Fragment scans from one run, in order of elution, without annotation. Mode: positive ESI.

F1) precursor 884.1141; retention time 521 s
811.316: 0.15 | 811.562: 0.12 | 811.820: 0.13 | 825.821: 0.29 | 826.076: 0.23 | 826.326: 0.25 | 826.575: 0.16 | 837.086: 0.19 | 840.078: 0.14 | 840.331: 0.28 |
840.586: 0.24 | 840.830: 0.25 | 841.079: 0.12 | 869.101: 0.14 | 869.355: 0.13 | 869.609: 0.27 | 869.857: 0.21 | 884.113: 1.00

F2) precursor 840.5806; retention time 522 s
687.444: 0.13 | 796.795: 0.14 | 811.063: 0.17 | 811.313: 0.19 | 811.562: 0.15 | 811.809: 0.17 | 825.574: 0.39 | 825.818: 0.96 | 826.069: 1.00 | 826.319: 0.69 |
826.569: 0.33 | 836.580: 0.18 | 836.828: 0.60 | 837.077: 0.68 | 837.329: 0.45 | 837.579: 0.29 | 837.832: 0.13 | 840.579: 0.99

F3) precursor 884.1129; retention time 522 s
811.310: 0.19 | 811.552: 0.22 | 811.811: 0.14 | 825.569: 0.12 | 825.816: 0.32 | 826.070: 0.24 | 826.318: 0.15 | 826.580: 0.12 | 837.086: 0.12 | 837.339: 0.14 |
840.081: 0.21 | 840.333: 0.23 | 840.585: 0.21 | 840.830: 0.16 | 869.354: 0.20 | 869.600: 0.26 | 869.859: 0.12 | 884.112: 1.00

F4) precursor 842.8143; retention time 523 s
811.060: 0.15 | 811.308: 0.23 | 811.557: 0.19 | 811.818: 0.11 | 812.060: 0.11 | 822.564: 0.07 | 825.570: 0.47 | 825.820: 0.74 | 826.068: 0.62 | 826.320: 0.36 |
826.569: 0.31 | 826.819: 0.14 | 839.822: 0.09 | 840.076: 0.47 | 840.331: 1.00 | 840.581: 0.88 | 840.834: 0.67 | 841.085: 0.36

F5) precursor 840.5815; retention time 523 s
687.444: 0.15 | 782.540: 0.12 | 796.800: 0.15 | 811.314: 0.31 | 811.563: 0.22 | 811.812: 0.12 | 825.569: 0.51 | 825.822: 0.79 | 826.074: 0.91 | 826.325: 0.70 |
826.576: 0.35 | 826.831: 0.15 | 836.828: 0.58 | 837.080: 0.88 | 837.332: 0.70 | 837.580: 0.35 | 837.831: 0.14 | 840.583: 1.00

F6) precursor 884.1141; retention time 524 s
474.314: 0.11 | 811.308: 0.23 | 811.560: 0.16 | 825.825: 0.33 | 826.073: 0.32 | 826.323: 0.16 | 826.583: 0.11 | 837.088: 0.12 | 837.326: 0.10 | 840.080: 0.13 |
840.334: 0.40 | 840.579: 0.18 | 840.833: 0.27 | 869.364: 0.16 | 869.607: 0.22 | 869.854: 0.13 | 870.108: 0.10 | 884.116: 1.00

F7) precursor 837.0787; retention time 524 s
173.058: 0.05 | 438.290: 0.05 | 474.305: 0.05 | 570.718: 0.05 | 685.438: 1.00 | 686.439: 0.37 | 687.434: 0.06 | 782.538: 0.06 | 796.546: 0.07 | 796.801: 0.06 |
797.300: 0.05 | 822.821: 0.05 | 825.573: 0.14 | 825.821: 0.25 | 826.073: 0.14 | 826.317: 0.06 | 833.562: 0.06 | 837.078: 0.40

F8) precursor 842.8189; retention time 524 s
796.801: 0.09 | 811.058: 0.11 | 811.315: 0.19 | 811.563: 0.29 | 811.815: 0.16 | 812.068: 0.13 | 822.565: 0.10 | 825.570: 0.31 | 825.822: 0.62 | 826.072: 0.62 |
826.324: 0.51 | 826.576: 0.29 | 826.824: 0.16 | 840.079: 0.44 | 840.333: 0.89 | 840.579: 1.00 | 840.832: 0.74 | 841.086: 0.46

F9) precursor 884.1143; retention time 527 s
811.304: 0.15 | 811.576: 0.12 | 811.818: 0.12 | 825.821: 0.24 | 826.072: 0.17 | 826.329: 0.18 | 837.073: 0.13 | 837.581: 0.12 | 840.089: 0.26 | 840.333: 0.33 |
840.582: 0.31 | 840.833: 0.22 | 841.075: 0.16 | 848.336: 0.11 | 869.352: 0.19 | 869.600: 0.24 | 869.856: 0.14 | 884.115: 1.00

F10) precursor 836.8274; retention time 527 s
172.959: 0.05 | 474.310: 0.05 | 685.437: 1.00 | 686.441: 0.28 | 687.448: 0.10 | 699.477: 0.06 | 782.797: 0.05 | 796.549: 0.08 | 796.802: 0.14 | 797.048: 0.07 |
819.057: 0.06 | 825.576: 0.17 | 825.818: 0.18 | 826.074: 0.12 | 834.759: 0.06 | 834.978: 0.05 | 835.165: 0.06 | 836.826: 0.44

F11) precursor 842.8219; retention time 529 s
782.284: 0.09 | 797.312: 0.08 | 811.056: 0.15 | 811.317: 0.27 | 811.565: 0.26 | 811.814: 0.18 | 812.063: 0.11 | 825.574: 0.38 | 825.822: 0.64 | 826.074: 0.65 |
826.326: 0.44 | 826.575: 0.23 | 826.825: 0.12 | 840.079: 0.54 | 840.333: 1.00 | 840.584: 0.91 | 840.833: 0.80 | 841.085: 0.38

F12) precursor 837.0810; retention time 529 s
685.438: 1.00 | 686.441: 0.40 | 687.441: 0.06 | 782.291: 0.08 | 796.555: 0.05 | 796.803: 0.05 | 797.044: 0.09 | 797.298: 0.06 | 811.820: 0.05 | 818.815: 0.06 |
822.319: 0.06 | 822.566: 0.06 | 825.567: 0.17 | 825.819: 0.21 | 826.068: 0.18 | 826.317: 0.08 | 826.581: 0.06 | 837.082: 0.41

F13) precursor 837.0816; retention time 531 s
473.972: 0.05 | 685.438: 1.00 | 686.440: 0.37 | 687.436: 0.10 | 782.292: 0.07 | 782.543: 0.06 | 796.542: 0.07 | 796.802: 0.09 | 797.054: 0.09 | 797.320: 0.06 |
818.815: 0.05 | 822.575: 0.06 | 825.576: 0.16 | 825.824: 0.31 | 826.075: 0.20 | 826.319: 0.13 | 835.366: 0.06 | 837.080: 0.51

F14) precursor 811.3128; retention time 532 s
409.262: 0.03 | 415.935: 0.03 | 493.323: 0.02 | 583.390: 0.03 | 612.415: 0.03 | 641.437: 0.02 | 699.476: 0.04 | 782.286: 0.03 | 796.545: 0.06 | 796.807: 0.07 |
797.052: 0.06 | 797.303: 0.03 | 807.815: 0.05 | 808.054: 0.03 | 808.308: 0.04 | 808.557: 0.04 | 809.441: 0.02 | 811.312: 1.00

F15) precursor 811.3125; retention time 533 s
409.260: 0.03 | 435.285: 0.02 | 438.281: 0.03 | 467.300: 0.02 | 493.323: 0.03 | 612.911: 0.03 | 757.515: 0.03 | 782.542: 0.04 | 796.552: 0.05 | 796.804: 0.07 |
797.052: 0.06 | 797.301: 0.05 | 807.560: 0.03 | 807.812: 0.06 | 808.058: 0.05 | 808.308: 0.03 | 808.551: 0.04 | 811.313: 1.00

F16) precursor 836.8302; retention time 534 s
493.329: 0.07 | 532.019: 0.07 | 685.438: 1.00 | 686.438: 0.45 | 687.445: 0.10 | 782.286: 0.10 | 796.561: 0.07 | 796.800: 0.13 | 797.052: 0.10 | 797.305: 0.07 |
811.815: 0.07 | 818.814: 0.10 | 825.568: 0.15 | 825.822: 0.26 | 826.071: 0.21 | 826.331: 0.11 | 833.577: 0.10 | 836.828: 0.61

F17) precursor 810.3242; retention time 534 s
467.301: 0.44 | 473.976: 0.35 | 496.322: 0.35 | 532.014: 0.39 | 670.453: 0.35 | 782.036: 0.36 | 793.549: 0.34 | 796.550: 0.72 | 796.804: 0.67 | 797.054: 0.57 |
797.302: 0.60 | 797.546: 0.47 | 807.559: 0.58 | 807.809: 1.00 | 808.053: 0.96 | 808.308: 0.51 | 808.557: 0.63 | 808.813: 0.38

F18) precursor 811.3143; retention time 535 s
380.237: 0.02 | 409.262: 0.04 | 467.305: 0.03 | 473.977: 0.03 | 493.324: 0.03 | 641.437: 0.03 | 782.298: 0.03 | 793.553: 0.03 | 796.542: 0.06 | 796.805: 0.07 |
797.052: 0.08 | 797.301: 0.05 | 797.558: 0.03 | 807.551: 0.03 | 807.808: 0.05 | 808.059: 0.07 | 808.552: 0.05 | 811.313: 1.00

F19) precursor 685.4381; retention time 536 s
519.263: 0.01 | 685.438: 1.00

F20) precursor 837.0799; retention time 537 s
409.263: 0.08 | 415.929: 0.08 | 467.304: 0.07 | 512.670: 0.06 | 685.439: 1.00 | 686.442: 0.37 | 687.436: 0.08 | 782.282: 0.09 | 782.542: 0.09 | 796.797: 0.10 |
797.043: 0.06 | 797.307: 0.11 | 825.565: 0.23 | 825.824: 0.22 | 826.068: 0.23 | 826.325: 0.09 | 833.323: 0.06 | 837.083: 0.56

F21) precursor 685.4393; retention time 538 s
685.438: 1.00

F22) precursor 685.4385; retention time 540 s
104.964: 0.01 | 519.263: 0.01 | 685.438: 1.00

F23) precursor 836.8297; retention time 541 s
583.399: 0.07 | 685.438: 1.00 | 686.443: 0.24 | 687.439: 0.11 | 796.545: 0.07 | 796.796: 0.12 | 797.054: 0.12 | 797.302: 0.07 | 797.557: 0.08 | 811.312: 0.06 |
819.063: 0.08 | 822.319: 0.07 | 825.568: 0.20 | 825.824: 0.26 | 826.073: 0.17 | 826.327: 0.10 | 826.576: 0.06 | 836.829: 0.44

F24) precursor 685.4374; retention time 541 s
104.963: 0.01 | 685.437: 1.00

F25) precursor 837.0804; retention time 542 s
172.959: 0.07 | 173.057: 0.06 | 685.438: 1.00 | 686.438: 0.37 | 687.448: 0.10 | 782.289: 0.06 | 796.549: 0.11 | 796.800: 0.11 | 797.049: 0.10 | 797.304: 0.06 |
818.817: 0.06 | 825.572: 0.33 | 825.821: 0.29 | 826.067: 0.19 | 826.315: 0.07 | 835.163: 0.07 | 835.555: 0.06 | 837.079: 0.52

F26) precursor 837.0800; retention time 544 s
641.938: 0.07 | 685.439: 1.00 | 686.440: 0.29 | 687.442: 0.13 | 782.288: 0.09 | 796.555: 0.12 | 796.800: 0.15 | 797.056: 0.10 | 819.318: 0.09 | 822.324: 0.08 |
822.566: 0.08 | 825.574: 0.17 | 825.822: 0.46 | 826.070: 0.27 | 826.333: 0.13 | 833.325: 0.08 | 834.768: 0.09 | 837.083: 0.68

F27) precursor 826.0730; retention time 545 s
415.938: 0.04 | 686.441: 0.09 | 782.039: 0.07 | 782.284: 0.06 | 782.538: 0.08 | 782.793: 0.07 | 783.040: 0.03 | 811.062: 0.20 | 811.311: 0.41 | 811.561: 0.42 |
811.815: 0.30 | 812.067: 0.10 | 812.307: 0.05 | 822.321: 0.06 | 822.569: 0.08 | 822.818: 0.07 | 823.557: 0.04 | 826.072: 1.00

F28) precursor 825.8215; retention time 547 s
435.281: 0.03 | 493.323: 0.04 | 686.441: 0.07 | 782.042: 0.04 | 782.286: 0.09 | 782.542: 0.04 | 782.794: 0.04 | 783.048: 0.04 | 811.059: 0.26 | 811.309: 0.36 |
811.563: 0.41 | 811.811: 0.25 | 812.061: 0.14 | 822.311: 0.07 | 822.581: 0.08 | 822.814: 0.05 | 823.558: 0.04 | 825.820: 1.00

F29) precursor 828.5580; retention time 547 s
782.283: 0.04 | 782.545: 0.06 | 782.793: 0.04 | 811.061: 0.25 | 811.310: 0.32 | 811.563: 0.30 | 811.813: 0.25 | 812.065: 0.10 | 812.316: 0.07 | 825.323: 0.05 |
825.571: 0.58 | 825.821: 1.00 | 825.983: 0.04 | 826.073: 0.92 | 826.158: 0.03 | 826.321: 0.71 | 826.573: 0.37 | 826.821: 0.19

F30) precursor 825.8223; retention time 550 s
228.964: 0.05 | 612.414: 0.05 | 686.444: 0.09 | 782.042: 0.04 | 782.293: 0.10 | 782.549: 0.11 | 782.798: 0.09 | 792.955: 0.04 | 807.813: 0.05 | 808.304: 0.07 |
811.057: 0.14 | 811.313: 0.33 | 811.564: 0.40 | 811.816: 0.21 | 812.065: 0.12 | 822.567: 0.10 | 822.821: 0.04 | 825.823: 1.00

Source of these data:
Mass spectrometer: impact HD
Run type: pooled QC
Title: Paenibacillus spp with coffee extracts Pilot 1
